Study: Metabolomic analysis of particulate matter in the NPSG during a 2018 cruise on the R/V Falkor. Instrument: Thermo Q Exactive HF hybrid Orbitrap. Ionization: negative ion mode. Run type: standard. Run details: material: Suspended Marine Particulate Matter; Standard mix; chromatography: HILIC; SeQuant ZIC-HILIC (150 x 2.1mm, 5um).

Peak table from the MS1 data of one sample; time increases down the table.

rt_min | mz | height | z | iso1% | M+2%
21.38 | 161.975 | 4.1e5 | - | - | -
21.38 | 354.892 | 3.5e5 | - | - | -
21.38 | 145.978 | 3.2e5 | - | - | -
21.38 | 168.961 | 3.2e5 | - | - | -
21.38 | 292.912 | 3.1e5 | - | - | -
21.39 | 516.333 | 5.9e5 | - | - | -
21.39 | 676.110 | 5.5e5 | - | - | -
21.39 | 60.957 | 2.9e5 | - | - | -
21.39 | 185.971 | 2.4e5 | - | - | -
21.39 | 228.043 | 1.8e5 | - | - | -
21.41 | 732.428 | 3.8e5 | - | - | -
21.41 | 760.089 | 3.5e5 | - | - | -
21.41 | 314.918 | 2.5e5 | - | - | -
21.41 | 213.073 | 2.1e5 | - | - | -
21.41 | 123.018 | 1.9e5 | - | - | -
21.42 | 60.870 | 7.3e5 | - | - | -
21.42 | 270.929 | 6.3e5 | - | - | -
21.42 | 167.960 | 5.4e5 | - | - | -
21.42 | 227.272 | 3.4e5 | - | - | -
21.44 | 758.754 | 7.8e5 | - | - | -
21.44 | 772.746 | 5.9e5 | - | - | -
21.44 | 838.057 | 5.4e5 | - | - | -
21.44 | 746.754 | 5.4e5 | - | - | -
21.44 | 94.979 | 5.2e5 | - | - | -
21.44 | 708.267 | 4.8e5 | - | - | -
21.44 | 711.432 | 4.5e5 | - | - | -
21.44 | 769.771 | 4.2e5 | - | - | -
21.44 | 71.982 | 4.1e5 | - | - | -
21.44 | 767.750 | 4.0e5 | - | - | -
21.44 | 284.407 | 3.9e5 | - | - | -
21.44 | 503.825 | 3.6e5 | - | - | -
21.44 | 251.920 | 3.4e5 | - | - | -
21.44 | 60.973 | 1.8e5 | - | - | -
21.45 | 454.352 | 7.1e5 | - | - | -
21.45 | 390.871 | 6.4e5 | - | - | -
21.45 | 648.119 | 5.6e5 | - | - | -
21.45 | 792.742 | 4.8e5 | - | - | -
21.45 | 417.856 | 4.6e5 | - | - | -
21.45 | 622.296 | 4.6e5 | 2 | 74 | -
21.45 | 860.047 | 4.3e5 | - | - | -
21.45 | 124.971 | 4.3e5 | - | - | -
21.45 | 661.450 | 4.0e5 | - | - | -
21.45 | 719.431 | 3.5e5 | - | - | -
21.45 | 335.398 | 3.4e5 | - | - | -
21.45 | 689.441 | 2.9e5 | - | - | -
21.47 | 450.842 | 5.1e5 | - | - | -
21.47 | 683.775 | 5.0e5 | - | - | -
21.47 | 845.227 | 4.4e5 | 2 | 86 | -
21.47 | 621.818 | 4.2e5 | - | - | -
21.47 | 205.965 | 3.7e5 | - | - | -
21.47 | 855.724 | 3.7e5 | - | - | -
21.47 | 102.989 | 3.4e5 | - | - | -
21.47 | 256.927 | 3.2e5 | - | - | -
21.47 | 610.825 | 3.0e5 | - | - | -
21.47 | 795.406 | 2.9e5 | - | - | -
21.47 | 214.080 | 2.0e5 | - | - | -
21.48 | 277.925 | 7.6e5 | - | - | -
21.48 | 739.260 | 7.0e5 | - | - | -
21.48 | 826.731 | 6.5e5 | - | - | -
21.48 | 602.302 | 6.2e5 | - | - | -
21.48 | 177.946 | 5.8e5 | - | - | -
21.48 | 165.973 | 5.6e5 | - | - | -
21.48 | 527.331 | 5.5e5 | - | - | -
21.48 | 246.942 | 5.3e5 | - | - | -
21.48 | 782.074 | 3.9e5 | - | - | -
21.48 | 183.983 | 3.8e5 | - | - | -
21.48 | 349.883 | 3.7e5 | - | - | -
21.49 | 227.267 | 3.5e5 | - | - | -
21.52 | 108.056 | 8.1e5 | - | - | -
21.52 | 190.073 | 6.8e5 | - | - | -
21.52 | 172.062 | 6.8e5 | - | - | -
21.52 | 194.057 | 6.4e5 | - | - | -
21.52 | 96.056 | 6.4e5 | - | - | -
21.52 | 201.078 | 6.1e5 | - | - | -
21.52 | 217.073 | 5.9e5 | - | - | -
21.52 | 216.089 | 5.9e5 | - | - | -
21.52 | 144.056 | 5.6e5 | - | - | -
21.52 | 101.034 | 5.1e5 | - | - | -
21.52 | 237.932 | 4.9e5 | - | - | -
21.52 | 207.052 | 4.7e5 | - | - | -
21.52 | 146.071 | 4.5e5 | - | - | -
21.52 | 165.077 | 3.8e5 | - | - | -
21.52 | 135.067 | 3.2e5 | - | - | -
21.52 | 73.028 | 2.7e5 | - | - | -
21.57 | 155.009 | 1.4e5 | - | - | -
